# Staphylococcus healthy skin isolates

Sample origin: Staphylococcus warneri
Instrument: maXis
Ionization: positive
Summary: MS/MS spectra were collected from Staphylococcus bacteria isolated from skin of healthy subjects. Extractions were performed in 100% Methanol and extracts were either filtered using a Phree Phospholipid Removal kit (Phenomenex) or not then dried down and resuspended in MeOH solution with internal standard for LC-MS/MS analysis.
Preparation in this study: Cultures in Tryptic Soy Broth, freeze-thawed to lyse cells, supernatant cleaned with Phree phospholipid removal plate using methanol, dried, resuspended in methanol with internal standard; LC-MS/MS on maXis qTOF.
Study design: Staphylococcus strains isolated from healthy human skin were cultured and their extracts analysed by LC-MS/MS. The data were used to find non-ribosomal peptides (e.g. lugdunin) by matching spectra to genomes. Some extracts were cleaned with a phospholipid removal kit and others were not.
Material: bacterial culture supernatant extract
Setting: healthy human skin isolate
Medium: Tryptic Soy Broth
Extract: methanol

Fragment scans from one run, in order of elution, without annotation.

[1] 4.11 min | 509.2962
132.103  291
155.078  215
207.110  188
211.139  253
217.131  241
218.134  182
227.123  203
228.126  314
229.154  999
230.158  229
240.132  194
251.154  217
252.148  188
255.153  173
281.149  673
314.077  206
326.214  267
394.196  194
394.235  458
395.178  191
403.131  197
434.137  185

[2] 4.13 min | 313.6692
116.071  435
160.042  36
178.062  108
183.149  53
188.018  49
188.047  66
200.164  44
206.060  99
207.065  47
211.147  61
217.078  43
255.129  97
273.134  999
274.134  105
301.129  266

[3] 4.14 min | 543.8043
116.070  999
117.077  187
136.076  96
173.129  97
174.139  89
183.155  157
201.121  96
207.114  144
211.142  178
213.089  86
215.132  165
217.138  89
229.108  111
229.153  218
230.121  94
231.100  99
234.148  106
244.131  107
326.212  178
328.137  95
337.177  106
358.187  99

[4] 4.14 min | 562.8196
118.082  161
171.148  261
181.069  141
183.115  154
199.101  198
199.146  481
217.128  529
227.104  313
229.153  459
242.151  200
245.130  418
246.137  145
265.052  145
308.148  139
327.280  168
331.200  150
344.182  999
345.183  336
361.214  148
414.161  139
455.275  145
472.298  157

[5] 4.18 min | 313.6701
109.106  194
116.071  999
117.076  160
120.082  240
132.084  160
164.118  178
173.122  504
183.149  160
198.146  169
200.164  433
206.059  314
211.145  310
263.148  200
269.139  163
273.098  166
273.137  292
274.101  243
282.136  203
295.169  227
295.223  375
301.129  310
312.125  188

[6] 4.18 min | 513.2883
101.071  142
102.069  151
116.069  305
120.076  132
120.090  119
133.099  125
183.144  119
215.138  123
229.161  293
244.107  94
245.116  999
255.116  138
259.098  96
262.135  117
264.137  111
303.295  127
306.149  102
307.210  102
336.716  105
379.162  127
392.117  109
399.221  117

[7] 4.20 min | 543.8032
116.041  39
116.072  999
124.072  35
157.065  31
228.140  51
229.156  390
230.163  43
233.138  113
234.145  50
245.082  34
245.107  62
250.096  32
255.112  61
261.135  133
262.135  53
337.214  32
358.194  62
392.173  47
477.262  36
505.259  34
533.257  44
541.328  35

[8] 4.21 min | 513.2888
118.087  238
126.055  301
171.147  199
172.113  202
183.121  228
184.151  245
199.140  301
215.136  328
229.112  245
229.157  834
245.079  390
245.112  999
263.140  278
282.085  275
282.173  232
326.207  212
343.167  222
366.197  222
414.204  235
427.245  205
465.301  324
491.999  258

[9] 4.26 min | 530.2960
86.091  173
130.070  127
131.066  115
155.082  131
174.093  115
203.167  121
212.148  109
229.152  999
231.093  165
233.164  117
235.117  244
243.135  127
257.130  149
267.163  109
272.152  149
283.149  113
328.158  117
384.134  117
398.218  121
408.178  121
512.275  119
530.295  701

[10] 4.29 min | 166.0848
93.073  310
96.072  286
111.119  210
120.085  999
142.004  82
156.134  280

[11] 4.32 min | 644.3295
211.144  129
213.121  92
227.115  186
229.157  999
230.115  118
230.159  357
255.109  302
256.129  89
257.145  171
258.149  88
283.105  273
284.112  119
295.178  92
296.164  186
340.186  147
341.193  88
344.153  104
360.202  97
380.163  370
388.192  110
416.188  159
417.191  107

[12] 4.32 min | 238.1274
121.054  260
163.046  64
163.073  999
167.080  188
183.121  231
209.177  222
210.152  213
213.981  137
219.134  205
221.148  141

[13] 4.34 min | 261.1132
155.086  999
177.097  500
198.135  826
200.114  730
216.109  634
220.113  922
233.122  942
244.158  980
258.868  423

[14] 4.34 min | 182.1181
94.063  999
109.068  959
137.100  919
163.108  559

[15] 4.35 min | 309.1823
93.071  152
96.078  120
104.031  133
117.075  149
121.104  205
132.085  370
165.099  269
168.124  144
192.104  274
193.098  999
193.126  128
203.104  123
217.131  120
220.150  205
235.132  165
248.163  139
264.170  658
276.158  144
281.182  125
297.162  157
307.138  130
307.188  136

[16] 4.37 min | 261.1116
202.007  423
214.038  999

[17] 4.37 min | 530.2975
118.077  154
188.046  147
200.074  183
206.063  163
227.109  107
229.155  999
230.157  170
231.161  167
233.153  114
234.134  143
245.128  127
252.205  120
255.104  147
263.180  172
302.159  167
327.220  132
329.055  118
383.231  107
429.738  120
493.288  118
519.220  167
530.299  564

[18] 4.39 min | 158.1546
102.092  54
102.898  37
115.055  72
119.949  106
133.980  29
140.015  95
158.156  999

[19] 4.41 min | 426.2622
96.078  58
115.094  67
129.071  61
184.129  51
195.118  88
203.102  52
211.147  90
215.139  999
216.145  164
229.155  79
235.136  68
244.131  131
246.884  58
248.111  52
266.110  57
271.161  50
309.139  71
309.180  447
311.022  69
340.151  54
380.250  62
409.258  50

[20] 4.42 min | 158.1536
158.062  384
158.155  999

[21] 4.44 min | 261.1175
136.077  197
165.125  128
186.060  90
205.134  112
261.116  999

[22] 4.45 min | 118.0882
83.584  112
118.087  999

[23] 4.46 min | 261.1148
149.128  141
161.059  103
241.221  139
261.116  999

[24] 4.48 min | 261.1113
91.055  107
183.174  141
237.141  78
239.240  77
244.172  116
261.115  999

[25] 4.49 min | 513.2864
107.087  183
116.075  193
144.080  138
171.150  269
180.113  125
195.108  123
200.148  141
203.103  143
213.120  135
227.107  138
229.165  203
233.087  128
233.165  256
245.076  168
245.112  999
246.118  259
283.108  143
298.120  186
358.195  166
375.206  156
480.146  130
511.364  171

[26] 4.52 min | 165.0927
120.079  101
123.031  33
123.046  49
125.987  31
162.010  28
165.091  999

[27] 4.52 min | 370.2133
86.096  44
133.103  33
160.035  40
171.107  31
178.056  33
179.060  49
183.152  67
188.050  52
206.055  191
207.053  45
211.148  107
213.081  32
229.107  34
229.155  687
230.163  37
273.133  999
274.098  41
274.129  65
301.130  329
302.135  62
308.031  35

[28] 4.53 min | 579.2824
116.067  113
129.106  79
148.020  86
187.111  73
195.161  81
227.107  83
229.131  141
230.155  103
238.110  89
298.139  81
301.110  75
324.178  119
335.152  205
336.172  75
363.071  79
375.869  81
432.161  107
432.218  407
433.208  76
458.197  94
491.027  82
579.282  999

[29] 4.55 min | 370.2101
86.096  100
132.099  118
169.042  79
178.059  337
183.147  349
188.045  188
206.059  130
211.143  126
217.143  83
229.156  999
230.156  113
251.188  99
266.136  63
273.136  923
274.112  79
301.086  63
301.131  756
302.104  97
302.138  152
304.666  88
354.258  64
370.210  97

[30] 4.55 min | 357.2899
87.046  83
158.092  141
175.118  139
193.110  55
200.201  48
217.136  59
229.160  46
237.108  64
245.145  50
250.096  72
285.126  65
290.994  36
291.105  51
297.110  75
298.237  79
299.240  76
311.194  58
314.099  47
338.115  34
341.265  86
355.193  57
357.285  999
